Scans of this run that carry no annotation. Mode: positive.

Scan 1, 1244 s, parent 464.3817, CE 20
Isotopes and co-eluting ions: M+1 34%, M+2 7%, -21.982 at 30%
mass/charge: 46.0664; 135.1148; 317.3939; 329.2396; 429.8364; 464.3821
Abundance: 1; 1; 1; 1; 1; 100

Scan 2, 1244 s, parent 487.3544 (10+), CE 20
mass/charge: 45.0334; 46.0645; 48.1450; 75.0257; 158.1333; 176.1457; 178.1121; 178.1374; 226.9458; 249.0629; 260.9662; 335.1253; 361.2115; 372.9258; 380.2107; 423.9993; 424.3896; 425.3951; 426.1655; 427.0587; 442.4052; 443.4006; 485.3726; 487.3500; 489.3066; 489.3616; 489.4171; 491.1221
Abundance: 13; 100; 3; 15; 15; 22; 13; 10; 21; 9; 12; 6; 5; 6; 16; 7; 80; 31; 4; 8; 64; 8; 5; 89; 10; 9; 14; 3

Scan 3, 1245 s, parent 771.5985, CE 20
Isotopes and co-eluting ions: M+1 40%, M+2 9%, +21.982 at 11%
mass/charge: 158.9680; 184.0730; 226.9479; 243.2068; 247.1274; 332.2648; 335.2137; 406.2170; 459.2457; 464.3835; 494.4547; 515.3587; 531.4251; 575.4846; 577.5027; 599.4955; 634.8516; 702.5350; 702.9336; 703.6008; 710.5086; 726.5344; 756.3252; 758.5575; 760.5729; 761.5845; 769.5851; 771.6007
Abundance: 34; 16; 44; 22; 23; 25; 25; 33; 38; 19; 25; 33; 27; 20; 23; 33; 32; 24; 24; 25; 30; 18; 57; 25; 35; 19; 80; 100

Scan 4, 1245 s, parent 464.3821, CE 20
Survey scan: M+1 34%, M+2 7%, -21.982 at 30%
mass/charge: 46.0645; 67.0067; 127.0378; 158.9620; 167.0224; 398.2265; 422.1384; 464.3821
Abundance: 1; 1; 1; 1; 1; 1; 1; 100

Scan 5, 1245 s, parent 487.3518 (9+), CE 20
mass/charge: 43.0537; 46.0650; 57.0700; 76.0285; 130.1053; 143.0816; 159.1392; 171.0639; 176.1457; 185.0744; 265.9568; 361.3344; 424.3901; 425.3891; 442.4025; 443.4021; 471.1549; 477.6936; 487.3538; 489.3618; 490.1768; 490.8510; 505.2877; 510.9350; 588.6923; 929.4576; 956.7280; 974.6530
Abundance: 10; 48; 10; 10; 7; 10; 9; 8; 13; 8; 9; 6; 47; 26; 29; 15; 2; 2; 100; 7; 2; 4; 2; 2; 2; 2; 2; 2

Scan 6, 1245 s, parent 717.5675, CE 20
mass/charge: 147.1152; 161.1297; 163.1205; 191.1007; 195.0932; 237.1056; 265.9599; 319.2163; 331.1820; 332.2190; 333.1966; 349.1923; 349.2296; 350.1913; 350.2323; 351.2062; 351.2323; 370.3523; 386.2888; 461.3199; 540.4240; 549.4016; 560.4388; 599.4919; 682.4744; 715.5321; 715.6370; 717.5667
Abundance: 15; 12; 9; 10; 6; 7; 7; 8; 6; 5; 7; 48; 58; 6; 14; 32; 6; 7; 6; 6; 5; 9; 9; 6; 7; 14; 6; 100

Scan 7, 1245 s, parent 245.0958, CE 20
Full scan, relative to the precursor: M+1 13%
mass/charge: 57.0390; 58.0645; 73.0325; 117.9932; 149.8159; 150.1547; 174.0994; 199.9882; 234.9829
Abundance: 19; 100; 19; 19; 19; 19; 19; 19; 19

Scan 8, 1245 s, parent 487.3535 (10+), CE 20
mass/charge: 43.0534; 46.0643; 75.0258; 111.1104; 112.6508; 145.9594; 158.1333; 289.2051; 315.1823; 360.1128; 374.9736; 424.3932; 424.4643; 426.3924; 435.4809; 442.4046; 443.4063; 487.3530; 489.3302; 489.3699; 495.2268; 499.8369; 505.3795; 531.0238; 547.9622; 556.7092; 568.0399; 594.2693
Abundance: 7; 34; 5; 7; 3; 6; 7; 6; 7; 5; 2; 39; 6; 8; 3; 19; 11; 100; 6; 2; 1; 1; 1; 1; 1; 1; 1; 1

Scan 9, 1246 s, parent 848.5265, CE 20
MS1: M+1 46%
mass/charge: 146.9802; 162.9527; 339.1520; 391.2035; 478.1536; 500.3004; 524.3041; 575.5106; 576.4971; 577.5003; 597.4784; 598.4720; 599.4951; 641.5471; 666.6044; 721.4651; 722.4781; 723.4802; 724.4702; 729.2883; 732.5933; 780.5357; 781.5457; 782.5585; 783.5659; 784.5616; 846.6281; 848.5225
Abundance: 100; 23; 19; 12; 14; 10; 23; 14; 18; 15; 72; 13; 13; 16; 17; 31; 11; 12; 13; 14; 16; 57; 41; 39; 27; 14; 19; 45

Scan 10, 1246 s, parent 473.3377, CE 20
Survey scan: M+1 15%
mass/charge: 42.9289; 57.0694; 135.0014; 142.9344; 158.9287; 172.1097; 174.1389; 206.1498; 213.9878; 230.9909; 269.9904; 271.7344; 275.1964; 293.9363; 297.0110; 299.2065; 309.3278; 386.4551; 397.8684; 400.1982; 418.7677; 431.3419; 473.3373
Abundance: 2; 21; 13; 12; 2; 17; 2; 10; 2; 2; 5; 2; 2; 2; 6; 9; 2; 2; 2; 4; 2; 3; 100

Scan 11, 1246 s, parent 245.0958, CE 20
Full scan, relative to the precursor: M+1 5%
mass/charge: 43.0629; 57.0691; 105.9562; 119.0747; 144.0755; 153.1742; 163.1333; 173.1282; 175.2024; 180.8264; 226.2518; 230.9718
Abundance: 57; 100; 10; 10; 45; 10; 49; 10; 10; 10; 50; 11

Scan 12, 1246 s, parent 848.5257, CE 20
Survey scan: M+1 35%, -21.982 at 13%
mass/charge: 86.0935; 146.9773; 223.0909; 329.2448; 343.2173; 350.0404; 351.2060; 369.3459; 406.3174; 466.2205; 466.2385; 575.4951; 576.4996; 597.4785; 598.4793; 599.4958; 635.8828; 721.4630; 777.5087; 780.5393; 781.5396; 781.8278; 782.5528; 783.5483; 817.0380; 833.1093; 846.6072; 848.5256
Abundance: 16; 79; 19; 16; 21; 17; 17; 26; 18; 27; 18; 15; 24; 77; 30; 19; 24; 54; 19; 100; 43; 15; 36; 29; 15; 36; 15; 23

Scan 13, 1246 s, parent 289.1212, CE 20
mass/charge: 66.8855; 110.0930; 120.9065; 201.7703; 232.0623; 289.1216
Abundance: 4; 5; 4; 4; 4; 100

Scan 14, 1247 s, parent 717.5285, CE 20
mass/charge: 43.0527; 184.0696; 202.1630; 226.9506; 233.0758; 253.2221; 267.1185; 331.1826; 347.1751; 349.1934; 349.2287; 350.2291; 351.2075; 351.2379; 352.2258; 369.3468; 381.3067; 465.3838; 475.3298; 484.0450; 563.4341; 593.4433; 633.4709; 647.6119; 670.5510; 715.4371; 715.4994; 717.5244
Abundance: 12; 12; 7; 5; 4; 6; 8; 5; 6; 31; 100; 8; 40; 5; 7; 3; 4; 4; 12; 7; 6; 5; 4; 6; 7; 7; 11; 70

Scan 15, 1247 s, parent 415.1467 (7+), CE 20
mass/charge: 58.0717; 59.9870; 116.0503; 127.3962; 138.0076; 142.9372; 144.9333; 172.1125; 173.2739; 229.9697; 241.9680; 302.9908; 349.2972; 397.1459; 417.1681; 417.2550; 417.3572; 418.0380; 433.5888; 445.7029; 454.4289; 456.8276; 523.2581; 579.6436; 629.3041; 642.2512; 648.2439; 760.2372
Abundance: 45; 48; 14; 6; 6; 100; 31; 31; 11; 26; 26; 21; 6; 8; 13; 32; 32; 22; 6; 6; 6; 6; 6; 6; 6; 6; 6; 6

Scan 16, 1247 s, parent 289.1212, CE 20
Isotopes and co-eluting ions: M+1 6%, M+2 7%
mass/charge: 80.9812; 94.0750; 98.1333; 123.1148; 176.8916; 201.0565; 247.7501; 289.1185
Abundance: 5; 5; 5; 5; 5; 5; 5; 100

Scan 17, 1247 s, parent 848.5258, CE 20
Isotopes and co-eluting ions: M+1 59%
mass/charge: 111.1149; 146.9793; 184.0704; 211.2038; 223.0865; 300.8885; 443.2448; 465.2275; 518.3987; 537.2563; 575.4938; 576.5022; 577.5059; 578.5244; 597.4755; 598.4797; 599.4848; 600.5001; 601.5128; 603.5269; 721.4728; 723.4779; 780.5386; 781.5486; 782.5628; 783.5546; 784.5574; 848.5275
Abundance: 16; 61; 34; 28; 19; 25; 16; 19; 24; 16; 43; 16; 20; 17; 100; 30; 54; 30; 19; 17; 52; 27; 87; 33; 19; 21; 17; 75

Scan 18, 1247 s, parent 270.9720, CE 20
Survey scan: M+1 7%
mass/charge: 43.0538; 57.0366; 60.0891; 154.8947; 156.8688; 187.8726; 203.2487; 251.0389; 254.2445
Abundance: 47; 11; 11; 11; 11; 11; 11; 11; 100

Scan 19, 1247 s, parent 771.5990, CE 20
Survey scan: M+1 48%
mass/charge: 59.0482; 176.0645; 182.1217; 184.0726; 195.0019; 219.0597; 222.8775; 226.9476; 265.9588; 335.2135; 337.2195; 385.2631; 405.2226; 452.3300; 464.2654; 515.3635; 563.4416; 701.5374; 702.5134; 702.5430; 703.5541; 704.5593; 705.5573; 725.5399; 751.8752; 763.5646; 769.5819; 771.5987
Abundance: 15; 16; 11; 23; 25; 12; 11; 9; 12; 33; 9; 12; 9; 11; 9; 21; 13; 25; 15; 10; 41; 19; 9; 16; 15; 10; 16; 100

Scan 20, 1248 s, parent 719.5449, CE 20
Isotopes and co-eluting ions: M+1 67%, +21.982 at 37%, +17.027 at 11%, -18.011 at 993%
mass/charge: 40.9604; 59.0591; 129.9834; 147.1138; 153.0479; 161.1316; 184.0743; 213.1125; 225.1026; 238.8950; 273.2569; 329.1684; 349.1939; 349.2286; 350.1981; 350.2317; 351.2099; 352.2130; 428.3169; 499.9664; 591.4261; 650.8447; 688.5569; 717.4755; 717.5283; 717.5682; 717.6517; 719.5480
Abundance: 13; 11; 8; 6; 17; 16; 6; 8; 10; 10; 6; 8; 24; 43; 13; 6; 37; 25; 5; 5; 6; 5; 5; 5; 38; 37; 9; 100

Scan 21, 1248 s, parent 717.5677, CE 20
mass/charge: 46.0504; 59.0566; 132.0504; 138.8324; 139.0735; 139.0853; 164.9150; 177.0045; 283.2694; 347.1766; 349.1910; 349.2289; 350.1985; 350.2305; 351.2085; 352.1853; 352.2178; 353.2207; 356.7923; 445.0545; 461.3153; 563.4346; 669.5441; 712.2035; 715.4145; 715.4984; 715.5833; 717.5685
Abundance: 3; 18; 3; 3; 10; 3; 9; 3; 13; 19; 39; 100; 35; 32; 78; 7; 7; 9; 3; 6; 5; 7; 9; 8; 11; 10; 4; 80

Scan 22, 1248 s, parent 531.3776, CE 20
mass/charge: 45.0346; 46.8990; 65.0334; 74.9006; 75.9311; 79.9000; 95.0808; 119.0747; 129.8453; 131.9655; 161.0499; 162.9483; 226.9502; 263.2849; 266.9059; 270.2387; 280.8624; 283.7355; 294.0145; 330.2359; 367.9067; 378.2603; 402.1781; 405.6723; 464.3864; 465.3835; 531.3795
Abundance: 8; 2; 2; 2; 2; 2; 2; 2; 2; 2; 2; 2; 8; 2; 2; 5; 2; 2; 2; 6; 2; 2; 2; 7; 10; 8; 100

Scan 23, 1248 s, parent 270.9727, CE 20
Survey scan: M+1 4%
mass/charge: 92.9230; 117.0119; 119.0730; 135.0012; 152.9875; 173.2006; 196.1086; 212.2283; 215.7942; 254.2395
Abundance: 21; 21; 21; 86; 21; 21; 21; 100; 21; 55

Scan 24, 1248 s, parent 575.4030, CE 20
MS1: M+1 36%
mass/charge: 62.9776; 85.0957; 90.9786; 110.0328; 111.0905; 121.1503; 136.0452; 158.9601; 162.1028; 168.0517; 195.8665; 214.8854; 225.1095; 234.1573; 265.9597; 303.1506; 328.8836; 360.8981; 372.2812; 378.3167; 384.3477; 413.7396; 423.1759; 464.3814; 465.3828; 505.3064; 507.0378; 575.4050
Abundance: 2; 2; 12; 2; 2; 2; 24; 7; 2; 2; 2; 2; 2; 2; 11; 6; 2; 2; 8; 2; 2; 2; 2; 29; 10; 7; 4; 100

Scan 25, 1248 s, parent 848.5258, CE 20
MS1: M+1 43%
mass/charge: 59.0593; 142.9398; 146.9810; 239.2357; 329.9360; 465.1972; 572.4338; 575.4883; 575.5076; 576.4975; 577.5118; 597.4716; 599.4868; 600.4937; 645.3990; 721.4684; 722.4785; 733.5687; 737.7629; 748.5522; 780.5436; 781.5347; 781.5732; 782.5422; 783.5602; 808.5612; 846.6665; 848.5229
Abundance: 32; 20; 67; 43; 14; 19; 14; 19; 21; 56; 33; 70; 22; 21; 15; 39; 17; 16; 14; 15; 44; 16; 20; 28; 16; 14; 20; 100

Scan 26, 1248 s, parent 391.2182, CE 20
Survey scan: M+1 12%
mass/charge: 43.0568; 74.9332; 125.1637; 178.8053; 205.8630; 234.8914; 262.2174; 262.2450; 320.3657; 324.1068
Abundance: 100; 16; 16; 16; 16; 16; 16; 96; 16; 16

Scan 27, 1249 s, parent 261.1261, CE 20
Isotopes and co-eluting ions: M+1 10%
mass/charge: 44.9457; 70.0205; 127.0682; 130.0872; 208.0880; 234.7902; 253.9109; 261.1288
Abundance: 3; 3; 3; 12; 3; 3; 3; 100

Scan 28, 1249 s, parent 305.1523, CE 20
mass/charge: 44.0475; 58.0645; 73.0637; 91.0523; 105.2358; 129.9849; 133.4338; 136.0459; 201.1434; 212.2338; 305.1521
Abundance: 9; 36; 13; 16; 3; 21; 3; 12; 4; 26; 100

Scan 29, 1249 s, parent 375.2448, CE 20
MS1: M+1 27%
mass/charge: 127.0342; 248.0990; 375.2457
Abundance: 1; 2; 100

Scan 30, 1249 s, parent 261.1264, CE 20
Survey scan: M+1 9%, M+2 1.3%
mass/charge: 41.0379; 73.0970; 82.9863; 90.9578; 134.1793; 149.0167; 187.2398; 208.2014; 261.1271
Abundance: 15; 3; 3; 3; 3; 3; 3; 3; 100

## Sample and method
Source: Homo sapiens
Mass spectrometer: Bruker TIMS tof MS
Preparation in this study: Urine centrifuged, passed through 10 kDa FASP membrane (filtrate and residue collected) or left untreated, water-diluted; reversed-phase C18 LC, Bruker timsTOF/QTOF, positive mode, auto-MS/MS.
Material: urine
Extract: untreated raw urine
This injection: factor: Metabolite peak Area; chromatography: Reversed phase; Bruker Intensity Solo 1.8 C18-2 (2.1 × 100 mm 1.8 μm 90 Å); sample source: Urine
Data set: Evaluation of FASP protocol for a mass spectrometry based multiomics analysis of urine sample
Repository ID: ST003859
